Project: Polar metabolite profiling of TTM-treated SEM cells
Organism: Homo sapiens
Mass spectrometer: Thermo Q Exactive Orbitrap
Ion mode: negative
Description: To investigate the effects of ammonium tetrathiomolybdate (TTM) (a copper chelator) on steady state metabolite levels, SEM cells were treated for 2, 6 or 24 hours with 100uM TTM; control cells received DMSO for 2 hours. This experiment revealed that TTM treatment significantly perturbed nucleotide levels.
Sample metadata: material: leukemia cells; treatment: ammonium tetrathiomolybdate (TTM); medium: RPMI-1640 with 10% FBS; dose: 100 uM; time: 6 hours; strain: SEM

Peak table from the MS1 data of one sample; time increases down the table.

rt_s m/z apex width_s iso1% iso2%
424 363.056 1.2e6 25 - -
424 363.093 8.8e5 23 - -
424 139.999 7.8e5 12 - -
424 375.056 5.6e5 13 - -
424 279.072 5.1e5 31 - -
424 286.919 5.0e5 35 - -
424 303.035 4.7e5 20 - -
424 304.067 4.6e5 38 - -
424 126.019 4.6e5 25 - -
424 345.046 4.5e5 20 - -
424 298.002 4.3e5 18 - -
424 405.084 3.7e5 25 - -
424 188.056 3.7e5 24 - -
424 166.998 3.7e5 25 - -
424 169.014 3.5e5 33 - -
424 232.082 3.2e5 24 - -
424 475.002 3.2e5 7 - -
424 226.035 3.2e5 25 - -
424 315.035 3.0e5 25 - -
424 263.077 3.0e5 18 - -
424 321.046 3.0e5 24 - -
424 413.120 3.0e5 14 - -
424 371.062 2.9e5 20 - -
424 292.067 2.8e5 36 - -
424 312.072 2.5e5 13 - -
424 96.977 2.5e5 27 - -
424 169.050 2.5e5 14 - -
426 175.024 1.8e6 22 - -
426 229.035 1.6e6 17 - -
426 391.088 6.6e5 33 - -
426 200.056 4.9e5 31 - -
426 181.014 4.5e5 20 - -
426 109.029 3.6e5 18 - -
426 225.040 3.6e5 36 - -
426 458.901 3.5e5 23 - -
426 433.098 3.3e5 24 - -
426 383.110 2.9e5 18 - -
427 213.040 3.6e6 10 10 -
427 287.040 1.9e6 16 16 -
427 220.046 1.3e6 14 - -
427 321.082 8.0e5 24 - -
427 113.024 7.8e5 17 - -
427 155.035 7.8e5 13 - -
427 245.038 7.2e5 15 - -
427 153.019 6.9e5 21 - -
427 246.061 6.2e5 23 - -
427 343.030 5.7e5 15 - -
427 156.078 5.4e5 17 - -
427 133.014 4.9e5 18 - -
427 335.015 4.2e5 20 - -
427 435.077 3.6e5 20 - -
427 330.083 3.4e5 29 - -
427 298.056 3.2e5 23 - -
427 302.088 3.1e5 24 - -
427 360.093 2.8e5 10 - -
427 306.082 2.7e5 20 - -
427 453.088 2.4e5 18 - -
427 157.014 2.3e5 22 - -
427 259.093 2.2e5 8 - -
428 349.077 2.5e6 21 - -
428 242.028 1.6e6 17 14 -
428 143.035 9.4e5 23 - -
428 115.059 9.4e5 16 - -
428 139.040 8.1e5 17 - -
428 419.083 5.9e5 40 - -
428 285.025 5.2e5 15 - -
428 100.985 4.6e5 25 - -
428 201.981 4.5e5 83 - -
428 286.056 4.3e5 21 - -
428 332.070 4.2e5 10 - -
428 388.088 3.8e5 20 - -
428 169.098 3.1e5 32 - -
428 367.990 3.1e5 10 - -
428 108.045 3.1e5 13 - -
428 475.108 3.0e5 13 - -
428 411.077 3.0e5 21 - -
428 423.077 3.0e5 15 - -
428 358.077 2.9e5 22 - -
428 401.072 2.8e5 20 - -
428 311.040 2.8e5 20 - -
428 366.996 2.8e5 12 - -
428 257.077 2.7e5 16 - -
428 342.083 2.6e5 13 - -
428 335.024 2.5e5 10 - -
428 227.019 2.5e5 8 - -
428 302.059 2.4e5 14 - -
428 150.002 2.4e5 8 - -
428 282.061 2.3e5 7 - -
428 236.049 2.2e5 10 - -
428 275.003 2.2e5 7 - -
428 409.098 2.2e5 9 - -
429 249.042 3.2e6 8 11 -
429 125.024 1.6e6 13 - -
429 293.068 1.2e6 7 - -
429 165.019 5.7e5 30 - -
429 141.019 5.3e5 48 - -
429 290.032 5.0e5 17 - -
429 331.047 3.5e5 30 - -
429 320.068 3.3e5 13 - -
429 231.031 3.2e5 7 - -
429 167.004 2.6e5 7 - -
430 288.072 2.3e6 12 - -
430 228.062 1.7e6 24 - -
430 269.030 1.6e6 15 - -
430 157.050 5.7e5 21 - -
430 176.056 5.5e5 14 - -
430 286.970 4.6e5 6 - -
430 449.074 4.5e5 29 - -
430 323.078 4.3e5 8 - -
430 345.064 4.2e5 6 - -
430 202.040 3.7e5 7 - -
430 289.036 3.5e5 7 - -
430 390.104 3.1e5 10 - -
430 333.063 3.0e5 20 - -
430 139.023 2.8e5 15 - -
430 784.151 2.4e5 6 - -
430 202.035 2.1e5 9 - -
431 276.040 2.0e6 8 - -
431 208.993 9.2e5 8 - -
431 301.037 7.9e5 9 - -
431 375.074 6.4e5 13 - -
431 376.057 4.0e5 5 - -
431 234.050 3.1e5 6 - -
432 245.077 1.3e6 17 - -
432 251.077 3.7e5 17 - -
432 236.077 3.6e5 14 - -
432 274.025 3.2e5 7 - -
432 111.020 2.5e5 18 - -
434 185.056 1.2e6 31 - -
434 311.007 8.5e5 18 - -
434 296.012 4.6e5 6 - -
434 292.074 2.7e5 7 - -
435 84.009 3.2e5 31 - -
436 138.986 2.5e6 5 - -
436 152.988 2.2e6 5 - -
436 105.047 1.7e6 10 - -
436 229.986 1.0e6 9 - -
437 105.028 9.5e5 12 - -
437 105.004 6.6e5 10 - -
437 183.041 5.4e5 8 - -
437 151.061 5.2e5 13 - -
437 104.995 3.4e5 10 - -
437 241.020 2.6e5 8 - -
438 104.706 3.7e5 10 - -
438 166.051 2.8e5 25 - -
439 211.045 2.4e6 13 - -
439 190.093 2.2e6 20 - -
439 180.066 1.7e6 21 - -
439 343.014 9.0e5 14 - -
439 130.019 5.6e5 32 - -
439 179.035 4.5e5 25 - -
441 72.993 3.1e6 16 - -
441 149.045 1.9e6 15 - -
441 218.024 7.1e5 18 - -
441 316.106 5.3e5 14 - -
441 249.001 3.6e5 9 - -
441 200.997 2.6e5 10 - -
442 104.991 2.0e6 15 - -
442 146.975 1.1e6 12 - -
443 254.000 1.7e6 8 - -
443 105.048 1.7e6 14 - -
443 215.067 1.4e6 23 - -
443 399.023 6.4e5 12 - -
443 260.077 4.8e5 33 - -
443 101.060 4.4e5 33 - -
444 105.026 1.8e6 17 - -
444 318.044 1.2e6 16 - -
444 104.989 9.5e5 23 - -
444 84.009 5.2e5 35 - -
445 219.020 3.0e6 28 - -
445 146.975 9.4e5 14 - -
445 272.077 5.6e5 8 - -
446 296.062 7.8e5 20 - -
446 168.030 4.9e5 33 - -
446 169.061 4.5e5 13 - -
446 214.043 4.4e5 18 - -
446 279.060 4.1e5 13 - -
446 206.067 3.0e5 16 - -
447 219.023 3.3e6 17 - -
447 187.072 2.8e6 14 - -
447 219.017 1.4e6 16 - -
447 232.050 8.3e5 26 - -
447 219.013 6.5e5 21 - -
447 426.953 5.1e5 16 - -
447 164.986 4.5e5 30 - -
447 163.113 3.3e5 15 - -
447 348.094 3.1e5 6 - -
449 287.040 1.6e6 23 - -
449 222.039 7.2e5 20 - -
449 363.093 5.9e5 26 - -
449 132.019 5.5e5 24 - -
449 353.072 4.8e5 31 - -
449 118.014 4.7e5 24 - -
450 213.040 2.5e6 21 - -
450 193.054 1.2e6 14 - -
450 138.002 4.9e5 32 - -
450 87.045 4.6e5 35 - -
450 155.046 4.6e5 28 - -
450 199.170 4.2e5 16 - -
450 130.019 4.2e5 7 - -
